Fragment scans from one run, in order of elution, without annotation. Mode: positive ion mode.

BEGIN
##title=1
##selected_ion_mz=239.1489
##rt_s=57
| mass | Relative |
| :-: | :-: |
| 89.060 | 100 |
| 239.146 | 61 |
| 133.089 | 22 |
| 171.936 | 17 |
| 131.079 | 17 |
| 177.078 | 17 |
| 186.930 | 16 |
| 206.109 | 16 |
| 195.122 | 14 |
| 166.063 | 14 |
| 177.116 | 14 |
| 96.936 | 13 |
| 198.126 | 12 |
| 121.074 | 12 |
| 163.150 | 12 |
| 189.042 | 12 |
| 160.909 | 10 |
| 219.080 | 9 |
END

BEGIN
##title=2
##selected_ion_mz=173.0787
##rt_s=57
| mass | Relative |
| :-: | :-: |
| 173.081 | 100 |
| 167.952 | 37 |
| 114.089 | 24 |
| 126.971 | 20 |
| 88.015 | 18 |
| 113.063 | 14 |
| 103.970 | 13 |
| 85.944 | 11 |
| 132.003 | 11 |
| 143.994 | 11 |
| 129.981 | 9 |
| 120.982 | 9 |
| 170.027 | 9 |
| 149.940 | 8 |
| 153.926 | 8 |
| 127.050 | 6 |
| 118.033 | 5 |
END

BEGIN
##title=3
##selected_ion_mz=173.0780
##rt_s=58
| mass | Relative |
| :-: | :-: |
| 173.079 | 100 |
| 84.962 | 22 |
| 149.941 | 19 |
| 151.077 | 14 |
| 102.948 | 10 |
| 107.952 | 10 |
| 118.983 | 10 |
| 96.938 | 9 |
| 165.008 | 9 |
| 144.120 | 9 |
| 143.971 | 7 |
| 167.955 | 5 |
END

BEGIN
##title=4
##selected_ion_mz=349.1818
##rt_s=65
| mass | Relative |
| :-: | :-: |
| 349.183 | 100 |
| 95.086 | 10 |
| 345.206 | 10 |
| 208.989 | 10 |
| 134.087 | 9 |
| 141.916 | 9 |
| 195.956 | 8 |
| 169.998 | 8 |
| 200.961 | 7 |
| 216.998 | 7 |
| 178.977 | 7 |
| 195.059 | 7 |
| 333.215 | 6 |
| 334.157 | 6 |
| 305.960 | 6 |
| 228.039 | 6 |
| 236.003 | 6 |
| 125.096 | 5 |
END

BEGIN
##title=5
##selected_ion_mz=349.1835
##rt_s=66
| mass | Relative |
| :-: | :-: |
| 349.181 | 100 |
| 347.151 | 14 |
| 227.201 | 10 |
| 155.990 | 10 |
| 209.011 | 10 |
| 201.020 | 9 |
| 268.991 | 8 |
| 340.982 | 8 |
| 208.922 | 8 |
| 275.096 | 7 |
| 311.377 | 7 |
| 329.114 | 7 |
| 322.344 | 7 |
| 241.012 | 7 |
| 347.264 | 7 |
| 187.027 | 6 |
| 151.115 | 6 |
| 194.022 | 5 |
END

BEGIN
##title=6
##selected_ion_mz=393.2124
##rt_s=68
| mass | Relative |
| :-: | :-: |
| 393.212 | 100 |
| 329.186 | 15 |
| 151.025 | 13 |
| 379.787 | 10 |
| 165.002 | 9 |
| 375.181 | 8 |
| 141.001 | 8 |
| 149.984 | 8 |
| 209.047 | 8 |
| 237.053 | 8 |
| 330.184 | 8 |
| 167.032 | 8 |
| 207.029 | 8 |
| 331.808 | 8 |
| 154.976 | 7 |
| 338.820 | 7 |
| 141.956 | 7 |
| 227.900 | 7 |
END

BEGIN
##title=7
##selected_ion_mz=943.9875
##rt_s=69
| mass | Relative |
| :-: | :-: |
| 943.992 | 100 |
| 388.966 | 16 |
| 616.914 | 15 |
| 867.690 | 14 |
| 633.875 | 13 |
| 618.830 | 12 |
| 290.991 | 11 |
| 652.840 | 11 |
| 674.713 | 11 |
| 703.629 | 11 |
| 670.007 | 10 |
| 836.750 | 10 |
| 846.882 | 10 |
| 900.206 | 9 |
| 791.601 | 9 |
| 299.972 | 8 |
| 555.363 | 8 |
| 800.237 | 8 |
END

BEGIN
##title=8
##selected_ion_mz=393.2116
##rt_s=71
| mass | Relative |
| :-: | :-: |
| 393.210 | 100 |
| 347.190 | 44 |
| 367.845 | 19 |
| 365.210 | 17 |
| 391.184 | 12 |
| 149.021 | 11 |
| 74.953 | 10 |
| 165.037 | 9 |
| 246.909 | 9 |
| 135.118 | 9 |
| 220.955 | 8 |
| 352.979 | 8 |
| 348.721 | 8 |
| 281.013 | 8 |
| 329.186 | 7 |
| 337.212 | 7 |
| 190.906 | 6 |
| 194.978 | 6 |
END

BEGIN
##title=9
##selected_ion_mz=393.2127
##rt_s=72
| mass | Relative |
| :-: | :-: |
| 393.210 | 100 |
| 347.184 | 43 |
| 123.042 | 27 |
| 329.181 | 25 |
| 149.021 | 25 |
| 148.991 | 24 |
| 345.200 | 24 |
| 327.151 | 23 |
| 171.065 | 22 |
| 121.100 | 19 |
| 172.142 | 18 |
| 278.950 | 17 |
| 227.037 | 17 |
| 130.054 | 16 |
| 355.874 | 16 |
| 223.041 | 15 |
| 373.354 | 15 |
| 391.289 | 15 |
END

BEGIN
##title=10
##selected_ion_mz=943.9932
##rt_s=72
| mass | Relative |
| :-: | :-: |
| 943.993 | 100 |
| 417.792 | 15 |
| 739.774 | 9 |
| 332.090 | 8 |
| 807.198 | 8 |
| 931.751 | 8 |
| 677.109 | 8 |
| 814.925 | 7 |
| 609.855 | 7 |
| 818.549 | 6 |
| 341.938 | 5 |
END

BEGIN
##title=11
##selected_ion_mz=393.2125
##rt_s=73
| mass | Relative |
| :-: | :-: |
| 347.194 | 100 |
| 179.061 | 78 |
| 268.992 | 75 |
| 136.991 | 68 |
| 193.066 | 67 |
| 331.208 | 65 |
| 190.015 | 62 |
| 365.195 | 62 |
| 229.978 | 60 |
| 290.156 | 58 |
| 335.929 | 57 |
| 319.069 | 53 |
| 171.046 | 52 |
| 326.160 | 50 |
| 107.087 | 48 |
| 193.033 | 48 |
| 219.078 | 47 |
| 281.175 | 45 |
END

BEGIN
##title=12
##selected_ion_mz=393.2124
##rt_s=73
| mass | Relative |
| :-: | :-: |
| 393.208 | 100 |
| 329.175 | 40 |
| 149.023 | 32 |
| 347.187 | 25 |
| 166.976 | 22 |
| 359.390 | 19 |
| 321.124 | 16 |
| 363.203 | 16 |
| 272.149 | 15 |
| 355.826 | 14 |
| 179.052 | 13 |
| 333.213 | 13 |
| 365.196 | 13 |
| 315.004 | 13 |
| 367.099 | 13 |
| 128.951 | 12 |
| 131.064 | 12 |
| 324.158 | 12 |
END

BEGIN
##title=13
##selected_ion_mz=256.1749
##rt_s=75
| mass | Relative |
| :-: | :-: |
| 239.153 | 100 |
| 213.924 | 36 |
| 133.083 | 17 |
| 231.934 | 15 |
| 220.936 | 15 |
| 219.211 | 14 |
| 89.059 | 13 |
| 97.063 | 13 |
| 239.103 | 12 |
| 235.923 | 12 |
| 197.031 | 11 |
| 119.002 | 10 |
| 233.998 | 10 |
| 85.100 | 10 |
| 237.941 | 9 |
| 197.084 | 8 |
| 241.733 | 8 |
| 160.914 | 8 |
END

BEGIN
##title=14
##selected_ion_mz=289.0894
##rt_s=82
| mass | Relative |
| :-: | :-: |
| 289.093 | 100 |
| 227.201 | 20 |
| 231.077 | 17 |
| 168.934 | 10 |
| 264.917 | 10 |
| 269.911 | 9 |
| 152.011 | 8 |
| 206.145 | 8 |
| 261.071 | 7 |
| 132.094 | 6 |
| 220.026 | 6 |
| 218.858 | 6 |
| 287.162 | 6 |
| 115.074 | 5 |
| 209.947 | 5 |
| 223.089 | 5 |
| 138.861 | 5 |
| 284.942 | 5 |
END

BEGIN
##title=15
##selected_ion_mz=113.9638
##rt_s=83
| mass | Relative |
| :-: | :-: |
| 113.964 | 100 |
| 90.954 | 18 |
| 108.960 | 9 |
END

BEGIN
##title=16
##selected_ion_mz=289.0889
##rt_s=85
| mass | Relative |
| :-: | :-: |
| 289.091 | 100 |
| 198.044 | 17 |
| 216.028 | 13 |
| 212.128 | 12 |
| 81.068 | 12 |
| 193.978 | 11 |
| 174.959 | 9 |
| 284.931 | 8 |
| 127.126 | 8 |
| 215.022 | 7 |
| 187.849 | 6 |
| 127.905 | 4 |
END

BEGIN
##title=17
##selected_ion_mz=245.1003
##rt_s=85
| mass | Relative |
| :-: | :-: |
| 245.098 | 100 |
| 95.086 | 12 |
| 221.026 | 9 |
END

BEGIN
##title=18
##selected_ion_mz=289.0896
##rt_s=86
| mass | Relative |
| :-: | :-: |
| 289.089 | 100 |
| 275.209 | 13 |
| 199.997 | 11 |
| 113.060 | 9 |
| 161.139 | 9 |
| 220.112 | 8 |
| 287.140 | 8 |
| 140.961 | 7 |
| 189.944 | 5 |
| 105.072 | 5 |
END

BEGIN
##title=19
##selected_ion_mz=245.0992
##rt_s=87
| mass | Relative |
| :-: | :-: |
| 245.100 | 100 |
| 84.962 | 23 |
| 87.046 | 14 |
| 121.066 | 10 |
| 203.071 | 10 |
| 99.116 | 10 |
| 192.093 | 10 |
| 224.938 | 10 |
| 155.015 | 9 |
| 165.165 | 9 |
| 231.053 | 9 |
| 203.939 | 8 |
| 141.032 | 8 |
| 159.033 | 8 |
| 136.959 | 7 |
| 198.159 | 6 |
END

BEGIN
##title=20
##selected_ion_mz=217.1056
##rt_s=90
| mass | Relative |
| :-: | :-: |
| 217.105 | 100 |
| 156.075 | 11 |
| 173.078 | 11 |
| 133.930 | 8 |
| 169.954 | 8 |
| 174.004 | 7 |
| 137.137 | 7 |
| 119.084 | 5 |
END

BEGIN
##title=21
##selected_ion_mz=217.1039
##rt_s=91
| mass | Relative |
| :-: | :-: |
| 217.103 | 100 |
| 164.999 | 12 |
| 160.113 | 10 |
| 174.181 | 10 |
| 169.958 | 9 |
| 137.096 | 8 |
| 113.095 | 6 |
| 194.955 | 6 |
| 173.076 | 6 |
| 211.964 | 5 |
END

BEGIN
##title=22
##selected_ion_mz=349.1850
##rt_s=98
| mass | Relative |
| :-: | :-: |
| 349.184 | 100 |
| 83.997 | 12 |
| 141.075 | 12 |
| 199.165 | 12 |
| 225.904 | 9 |
| 306.874 | 8 |
| 224.974 | 7 |
| 319.979 | 6 |
| 346.900 | 6 |
| 347.045 | 6 |
| 229.028 | 5 |
| 347.166 | 5 |
| 199.248 | 3 |
END

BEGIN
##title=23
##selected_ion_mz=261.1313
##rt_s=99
| mass | Relative |
| :-: | :-: |
| 261.133 | 100 |
| 186.938 | 8 |
| 236.990 | 7 |
| 135.001 | 6 |
| 183.028 | 6 |
| 179.902 | 6 |
| 134.945 | 5 |
| 191.059 | 5 |
| 233.010 | 4 |
| 238.004 | 4 |
| 238.980 | 3 |
END

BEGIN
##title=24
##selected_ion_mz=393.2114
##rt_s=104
| mass | Relative |
| :-: | :-: |
| 347.185 | 100 |
| 329.173 | 62 |
| 175.156 | 60 |
| 327.168 | 60 |
| 365.203 | 55 |
| 182.171 | 50 |
| 239.021 | 46 |
| 109.097 | 45 |
| 344.256 | 45 |
| 391.196 | 45 |
| 197.061 | 44 |
| 270.088 | 43 |
| 391.252 | 43 |
| 98.975 | 41 |
| 331.167 | 41 |
| 149.019 | 39 |
| 325.196 | 39 |
| 350.943 | 39 |
END

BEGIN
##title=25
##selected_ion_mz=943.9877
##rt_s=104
| mass | Relative |
| :-: | :-: |
| 943.991 | 100 |
| 623.253 | 12 |
| 80.947 | 7 |
| 828.651 | 7 |
| 658.092 | 7 |
| 690.277 | 6 |
| 514.797 | 6 |
| 497.720 | 6 |
| 524.952 | 6 |
| 599.630 | 6 |
| 768.434 | 6 |
| 515.962 | 5 |
| 385.967 | 4 |
| 532.708 | 3 |
| 536.545 | 2 |
END

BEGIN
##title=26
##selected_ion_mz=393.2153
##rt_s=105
| mass | Relative |
| :-: | :-: |
| 393.210 | 100 |
| 347.197 | 19 |
| 183.052 | 17 |
| 368.058 | 15 |
| 246.020 | 14 |
| 149.019 | 14 |
| 297.125 | 13 |
| 375.346 | 13 |
| 165.033 | 12 |
| 163.985 | 11 |
| 183.171 | 11 |
| 354.193 | 11 |
| 157.977 | 11 |
| 298.086 | 10 |
| 237.000 | 10 |
| 272.831 | 10 |
| 285.119 | 9 |
| 337.328 | 9 |
END

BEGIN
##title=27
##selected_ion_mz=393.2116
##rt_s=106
| mass | Relative |
| :-: | :-: |
| 393.208 | 100 |
| 347.189 | 19 |
| 329.190 | 12 |
| 128.991 | 10 |
| 227.020 | 8 |
| 89.061 | 7 |
| 370.195 | 7 |
| 156.020 | 7 |
| 170.950 | 7 |
| 365.194 | 7 |
| 249.070 | 7 |
| 347.163 | 7 |
| 373.283 | 7 |
| 255.095 | 7 |
| 132.959 | 7 |
| 328.175 | 7 |
| 353.158 | 7 |
| 336.174 | 6 |
END

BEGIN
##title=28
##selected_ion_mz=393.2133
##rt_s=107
| mass | Relative |
| :-: | :-: |
| 347.185 | 100 |
| 227.160 | 87 |
| 331.221 | 83 |
| 279.871 | 79 |
| 348.198 | 77 |
| 249.828 | 75 |
| 110.952 | 72 |
| 311.199 | 72 |
| 203.064 | 70 |
| 150.973 | 68 |
| 172.953 | 68 |
| 227.059 | 68 |
| 329.175 | 64 |
| 364.992 | 64 |
| 230.910 | 62 |
| 291.116 | 62 |
| 323.122 | 62 |
| 359.249 | 62 |
END

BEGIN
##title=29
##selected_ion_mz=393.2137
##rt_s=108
| mass | Relative |
| :-: | :-: |
| 393.210 | 100 |
| 179.018 | 18 |
| 227.199 | 15 |
| 303.180 | 14 |
| 188.016 | 12 |
| 167.030 | 12 |
| 205.013 | 12 |
| 374.949 | 12 |
| 268.099 | 12 |
| 347.192 | 11 |
| 192.996 | 10 |
| 218.063 | 10 |
| 365.199 | 10 |
| 113.975 | 10 |
| 199.172 | 10 |
| 257.083 | 10 |
| 257.192 | 10 |
| 351.216 | 10 |
END

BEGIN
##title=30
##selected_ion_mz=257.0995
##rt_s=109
| mass | Relative |
| :-: | :-: |
| 257.099 | 100 |
| 89.059 | 22 |
| 85.099 | 19 |
| 233.006 | 18 |
| 239.148 | 17 |
| 169.022 | 15 |
| 139.115 | 15 |
| 145.097 | 13 |
| 247.080 | 13 |
| 151.103 | 12 |
| 135.096 | 12 |
| 214.926 | 12 |
| 97.102 | 11 |
| 133.083 | 11 |
| 121.084 | 10 |
| 143.003 | 10 |
| 188.976 | 10 |
| 255.154 | 10 |
END

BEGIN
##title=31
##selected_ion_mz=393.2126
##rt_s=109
| mass | Relative |
| :-: | :-: |
| 393.209 | 100 |
| 347.203 | 22 |
| 185.978 | 10 |
| 375.858 | 10 |
| 207.206 | 10 |
| 365.204 | 10 |
| 89.060 | 8 |
| 311.159 | 8 |
| 275.110 | 8 |
| 325.147 | 8 |
| 296.044 | 8 |
| 125.058 | 7 |
| 329.184 | 7 |
| 180.980 | 7 |
| 255.071 | 7 |
| 346.191 | 7 |
| 165.029 | 7 |
| 281.171 | 7 |
END

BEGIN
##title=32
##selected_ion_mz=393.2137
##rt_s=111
| mass | Relative |
| :-: | :-: |
| 393.212 | 100 |
| 149.024 | 29 |
| 347.192 | 12 |
| 391.190 | 11 |
| 307.132 | 9 |
| 345.021 | 9 |
| 203.051 | 8 |
| 284.847 | 8 |
| 219.938 | 8 |
| 308.075 | 8 |
| 255.074 | 7 |
| 225.105 | 7 |
| 309.151 | 7 |
| 227.039 | 7 |
| 261.131 | 7 |
| 327.038 | 7 |
| 329.195 | 7 |
| 348.191 | 7 |
END

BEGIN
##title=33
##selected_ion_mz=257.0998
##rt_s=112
| mass | Relative |
| :-: | :-: |
| 97.097 | 100 |
| 167.053 | 89 |
| 177.167 | 86 |
| 85.098 | 80 |
| 205.947 | 75 |
| 175.010 | 73 |
| 214.926 | 73 |
| 136.999 | 70 |
| 133.083 | 68 |
| 197.099 | 68 |
| 103.979 | 66 |
| 239.150 | 66 |
| 75.045 | 64 |
| 86.062 | 61 |
| 247.051 | 59 |
| 252.941 | 59 |
| 161.983 | 52 |
| 102.973 | 45 |
END

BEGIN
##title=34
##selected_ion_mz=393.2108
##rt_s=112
| mass | Relative |
| :-: | :-: |
| 393.208 | 100 |
| 329.182 | 25 |
| 166.983 | 12 |
| 345.198 | 12 |
| 327.185 | 12 |
| 348.205 | 10 |
| 327.233 | 9 |
| 217.101 | 9 |
| 348.182 | 9 |
| 83.047 | 9 |
| 388.823 | 8 |
| 309.152 | 8 |
| 347.180 | 7 |
| 391.271 | 7 |
| 363.271 | 7 |
| 149.022 | 7 |
| 90.947 | 6 |
| 164.104 | 6 |
END

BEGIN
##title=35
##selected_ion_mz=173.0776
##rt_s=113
| mass | Relative |
| :-: | :-: |
| 173.077 | 100 |
| 150.014 | 30 |
| 131.932 | 20 |
| 142.970 | 14 |
| 144.973 | 14 |
| 150.965 | 13 |
| 113.937 | 13 |
| 84.960 | 11 |
| 148.973 | 10 |
| 127.070 | 9 |
| 165.012 | 9 |
| 120.983 | 9 |
| 131.070 | 8 |
| 167.960 | 8 |
| 91.903 | 8 |
| 130.078 | 8 |
| 132.002 | 8 |
| 125.983 | 7 |
END

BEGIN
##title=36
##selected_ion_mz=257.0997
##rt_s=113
| mass | Relative |
| :-: | :-: |
| 257.098 | 100 |
| 177.162 | 13 |
| 83.050 | 11 |
| 107.084 | 10 |
| 153.032 | 8 |
| 133.088 | 7 |
| 167.140 | 7 |
| 122.101 | 7 |
| 239.150 | 7 |
| 97.101 | 7 |
| 169.935 | 7 |
| 116.962 | 6 |
END

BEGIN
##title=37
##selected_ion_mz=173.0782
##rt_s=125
| mass | Relative |
| :-: | :-: |
| 173.077 | 100 |
| 143.996 | 17 |
| 150.013 | 14 |
| 149.940 | 14 |
| 111.080 | 11 |
| 84.960 | 10 |
| 83.085 | 9 |
| 122.013 | 9 |
| 87.969 | 8 |
| 155.005 | 8 |
| 147.050 | 8 |
| 120.952 | 7 |
| 159.991 | 6 |
END

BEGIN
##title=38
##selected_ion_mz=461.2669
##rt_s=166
| mass | Relative |
| :-: | :-: |
| 89.060 | 100 |
| 133.086 | 74 |
| 177.111 | 45 |
| 166.090 | 23 |
| 144.077 | 23 |
| 87.045 | 13 |
| 221.141 | 11 |
| 134.089 | 9 |
| 155.098 | 8 |
| 188.106 | 6 |
| 102.069 | 6 |
| 265.161 | 5 |
| 175.094 | 5 |
| 210.115 | 5 |
| 189.107 | 4 |
| 124.081 | 4 |
| 107.072 | 4 |
| 146.096 | 4 |
END

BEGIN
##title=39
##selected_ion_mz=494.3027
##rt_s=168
| mass | Relative |
| :-: | :-: |
| 133.086 | 100 |
| 89.060 | 96 |
| 177.113 | 43 |
| 124.080 | 34 |
| 155.099 | 29 |
| 80.057 | 21 |
| 102.068 | 20 |
| 87.045 | 17 |
| 199.125 | 14 |
| 491.283 | 11 |
| 146.095 | 10 |
| 131.071 | 10 |
| 168.107 | 9 |
| 90.065 | 8 |
| 164.104 | 6 |
| 178.115 | 5 |
| 111.071 | 5 |
| 221.141 | 5 |
END

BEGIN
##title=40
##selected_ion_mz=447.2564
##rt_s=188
| mass | Relative |
| :-: | :-: |
| 447.256 | 100 |
| 430.334 | 20 |
| 431.338 | 6 |
| 128.072 | 6 |
| 161.134 | 4 |
| 428.315 | 2 |
| 445.228 | 2 |
| 133.102 | 1 |
| 119.083 | 1 |
| 145.103 | 1 |
| 313.162 | 1 |
| 159.120 | 1 |
| 89.065 | 1 |
| 156.104 | 1 |
| 331.180 | 1 |
| 253.148 | 1 |
| 176.971 | 1 |
| 122.837 | 1 |
END

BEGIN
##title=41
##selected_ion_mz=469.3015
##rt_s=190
| mass | Relative |
| :-: | :-: |
| 143.106 | 100 |
| 144.110 | 13 |
| 89.060 | 10 |
| 133.086 | 7 |
| 177.109 | 5 |
| 99.082 | 3 |
| 87.045 | 3 |
| 467.247 | 2 |
END

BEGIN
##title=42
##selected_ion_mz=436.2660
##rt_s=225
| mass | Relative |
| :-: | :-: |
| 171.138 | 100 |
| 277.005 | 19 |
| 133.088 | 14 |
| 172.138 | 13 |
| 406.173 | 9 |
| 405.160 | 9 |
| 89.055 | 8 |
| 424.173 | 7 |
| 134.090 | 7 |
| 87.046 | 7 |
| 177.107 | 7 |
| 119.085 | 6 |
| 348.985 | 6 |
| 197.119 | 6 |
| 199.111 | 5 |
| 415.239 | 5 |
| 104.042 | 5 |
| 197.154 | 5 |
END

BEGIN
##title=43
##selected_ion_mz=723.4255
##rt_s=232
| mass | Relative |
| :-: | :-: |
| 411.250 | 100 |
| 412.253 | 27 |
| 413.260 | 18 |
| 721.423 | 8 |
| 155.087 | 6 |
| 411.194 | 5 |
| 665.324 | 4 |
| 91.057 | 4 |
| 157.101 | 4 |
| 105.070 | 3 |
| 275.205 | 3 |
| 414.280 | 3 |
| 411.339 | 3 |
| 619.367 | 3 |
| 723.424 | 3 |
| 606.285 | 3 |
| 133.062 | 3 |
| 357.146 | 3 |
END

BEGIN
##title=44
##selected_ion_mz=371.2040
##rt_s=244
| mass | Relative |
| :-: | :-: |
| 371.204 | 100 |
| 119.085 | 5 |
| 129.054 | 5 |
| 337.246 | 3 |
| 215.185 | 3 |
| 187.146 | 2 |
| 231.177 | 2 |
| 249.186 | 2 |
| 346.211 | 2 |
| 149.094 | 2 |
| 147.060 | 2 |
| 147.118 | 2 |
| 251.204 | 2 |
| 221.104 | 2 |
| 133.100 | 2 |
| 162.139 | 2 |
| 328.207 | 2 |
| 105.068 | 2 |
END

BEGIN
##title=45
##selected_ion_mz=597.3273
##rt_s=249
| mass | Relative |
| :-: | :-: |
| 517.371 | 100 |
| 518.374 | 29 |
| 595.274 | 12 |
| 519.377 | 6 |
| 89.060 | 3 |
| 133.085 | 2 |
END

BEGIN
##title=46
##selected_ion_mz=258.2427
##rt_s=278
| mass | Relative |
| :-: | :-: |
| 258.242 | 100 |
| 230.248 | 20 |
| 240.231 | 11 |
| 231.255 | 3 |
| 212.239 | 1 |
| 241.237 | 1 |
| 213.242 | 1 |
| 83.089 | 1 |
| 230.160 | 1 |
| 234.923 | 1 |
| 173.131 | 1 |
| 145.104 | 1 |
END

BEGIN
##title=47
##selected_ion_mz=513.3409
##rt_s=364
| mass | Relative |
| :-: | :-: |
| 513.341 | 100 |
| 283.263 | 42 |
| 284.268 | 11 |
| 133.087 | 8 |
| 89.060 | 7 |
| 177.114 | 5 |
| 95.088 | 3 |
| 369.216 | 3 |
| 124.081 | 2 |
| 333.275 | 2 |
| 285.272 | 2 |
| 87.045 | 1 |
| 102.070 | 1 |
| 227.200 | 1 |
| 91.067 | 1 |
| 123.115 | 1 |
| 143.108 | 1 |
| 166.091 | 1 |
END

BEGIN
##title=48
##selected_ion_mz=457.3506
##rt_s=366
| mass | Relative |
| :-: | :-: |
| 457.350 | 100 |
| 283.263 | 31 |
| 89.060 | 13 |
| 307.264 | 10 |
| 133.085 | 6 |
| 177.112 | 4 |
| 87.044 | 3 |
| 171.139 | 3 |
| 284.269 | 2 |
| 199.169 | 2 |
| 107.068 | 2 |
| 109.100 | 2 |
| 239.236 | 2 |
| 95.086 | 2 |
| 308.267 | 2 |
| 81.072 | 2 |
| 123.116 | 1 |
| 270.040 | 1 |
END

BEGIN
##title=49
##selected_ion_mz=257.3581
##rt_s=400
| mass | Relative |
| :-: | :-: |
| 103.118 | 100 |
| 89.100 | 83 |
| 117.141 | 54 |
| 159.207 | 39 |
| 149.196 | 38 |
| 83.083 | 33 |
| 167.212 | 26 |
| 90.103 | 26 |
| 107.134 | 26 |
| 101.101 | 25 |
| 93.107 | 23 |
| 91.094 | 23 |
| 123.166 | 23 |
| 95.131 | 22 |
| 75.076 | 21 |
| 83.071 | 20 |
| 131.162 | 18 |
| 153.043 | 18 |
END

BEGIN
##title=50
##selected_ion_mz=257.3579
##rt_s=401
| mass | Relative |
| :-: | :-: |
| 89.098 | 100 |
| 103.120 | 63 |
| 81.105 | 49 |
| 125.150 | 48 |
| 83.083 | 47 |
| 95.127 | 40 |
| 117.140 | 38 |
| 131.164 | 31 |
| 173.225 | 26 |
| 107.116 | 22 |
| 101.102 | 21 |
| 111.125 | 21 |
| 159.205 | 20 |
| 87.119 | 18 |
| 135.180 | 18 |
| 149.180 | 15 |
| 143.169 | 14 |
| 153.192 | 14 |
END

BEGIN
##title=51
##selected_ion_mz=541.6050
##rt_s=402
| mass | Relative |
| :-: | :-: |
| 541.605 | 100 |
| 89.098 | 20 |
| 133.143 | 17 |
| 539.584 | 10 |
| 177.191 | 4 |
| 95.127 | 4 |
| 540.081 | 3 |
| 87.083 | 3 |
| 131.126 | 3 |
| 80.090 | 2 |
| 81.105 | 1 |
| 175.172 | 1 |
| 109.151 | 1 |
| 102.111 | 1 |
| 135.174 | 1 |
| 105.114 | 1 |
| 124.135 | 1 |
| 107.130 | 1 |
END

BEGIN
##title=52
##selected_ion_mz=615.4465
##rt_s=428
| mass | Relative |
| :-: | :-: |
| 613.429 | 100 |
| 615.444 | 70 |
END

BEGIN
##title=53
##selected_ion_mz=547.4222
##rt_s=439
| mass | Relative |
| :-: | :-: |
| 227.201 | 100 |
| 171.138 | 89 |
| 311.297 | 31 |
| 228.204 | 14 |
| 312.298 | 7 |
| 172.139 | 6 |
| 117.091 | 4 |
| 255.229 | 3 |
| 89.060 | 3 |
| 199.170 | 3 |
END

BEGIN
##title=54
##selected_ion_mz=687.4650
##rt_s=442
| mass | Relative |
| :-: | :-: |
| 687.466 | 100 |
| 685.486 | 13 |
| 312.297 | 4 |
| 311.295 | 3 |
| 227.201 | 2 |
| 89.059 | 2 |
| 684.565 | 1 |
| 641.464 | 1 |
| 313.303 | 1 |
| 133.084 | 1 |
| 121.103 | 1 |
| 444.394 | 1 |
| 667.535 | 1 |
| 642.458 | 1 |
| 445.404 | 1 |
| 81.068 | 1 |
| 684.467 | 1 |
| 265.161 | 1 |
END

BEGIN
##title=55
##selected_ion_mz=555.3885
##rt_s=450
| mass | Relative |
| :-: | :-: |
| 555.387 | 100 |
| 227.201 | 5 |
| 228.204 | 1 |
| 312.298 | 1 |
| 553.400 | 1 |
| 509.378 | 1 |
| 313.308 | 1 |
| 311.299 | 1 |
| 271.115 | 1 |
END

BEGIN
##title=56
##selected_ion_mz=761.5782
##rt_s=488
| mass | Relative |
| :-: | :-: |
| 171.138 | 100 |
| 309.278 | 84 |
| 758.546 | 57 |
| 283.262 | 48 |
| 757.542 | 36 |
| 310.282 | 19 |
| 759.553 | 19 |
| 117.091 | 10 |
| 172.142 | 10 |
| 255.231 | 9 |
| 284.266 | 8 |
| 311.291 | 6 |
| 173.154 | 5 |
| 175.133 | 4 |
| 115.111 | 4 |
| 233.172 | 3 |
| 227.202 | 3 |
| 256.234 | 2 |
END

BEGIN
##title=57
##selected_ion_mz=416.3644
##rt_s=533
| mass | Relative |
| :-: | :-: |
| 416.364 | 100 |
| 151.075 | 94 |
| 150.069 | 20 |
| 191.109 | 17 |
| 177.093 | 15 |
| 123.081 | 14 |
| 152.079 | 12 |
| 121.066 | 6 |
| 205.124 | 5 |
| 414.389 | 4 |
| 147.039 | 4 |
| 135.082 | 3 |
| 176.083 | 3 |
| 159.084 | 3 |
| 122.071 | 3 |
| 219.137 | 3 |
| 81.070 | 3 |
| 165.090 | 3 |
END

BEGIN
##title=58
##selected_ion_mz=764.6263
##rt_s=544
| mass | Relative |
| :-: | :-: |
| 227.201 | 100 |
| 283.263 | 95 |
| 764.623 | 50 |
| 255.233 | 45 |
| 311.296 | 31 |
| 284.267 | 15 |
| 199.170 | 10 |
| 228.204 | 9 |
| 256.240 | 8 |
| 285.272 | 7 |
| 309.275 | 6 |
| 312.292 | 4 |
| 513.348 | 4 |
| 199.133 | 4 |
| 133.085 | 3 |
| 197.120 | 3 |
| 761.586 | 3 |
| 739.188 | 2 |
END

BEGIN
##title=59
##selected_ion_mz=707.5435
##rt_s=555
| mass | Relative |
| :-: | :-: |
| 707.544 | 100 |
| 227.202 | 8 |
| 283.262 | 6 |
| 704.617 | 4 |
| 284.267 | 3 |
| 228.210 | 2 |
| 309.279 | 2 |
| 255.232 | 2 |
| 311.291 | 2 |
| 705.617 | 2 |
| 211.102 | 1 |
| 313.276 | 1 |
| 273.189 | 1 |
| 184.079 | 1 |
| 310.274 | 1 |
| 704.761 | 1 |
| 704.494 | 1 |
| 312.317 | 1 |
END

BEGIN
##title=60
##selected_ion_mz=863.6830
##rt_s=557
| mass | Relative |
| :-: | :-: |
| 255.232 | 100 |
| 283.263 | 98 |
| 311.294 | 77 |
| 227.200 | 31 |
| 284.266 | 18 |
| 256.235 | 17 |
| 312.298 | 16 |
| 228.203 | 4 |
| 313.303 | 3 |
END

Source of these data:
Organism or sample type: Homo sapiens
Instrument: maXis
Method: maXis QTOF LC-MS
Title: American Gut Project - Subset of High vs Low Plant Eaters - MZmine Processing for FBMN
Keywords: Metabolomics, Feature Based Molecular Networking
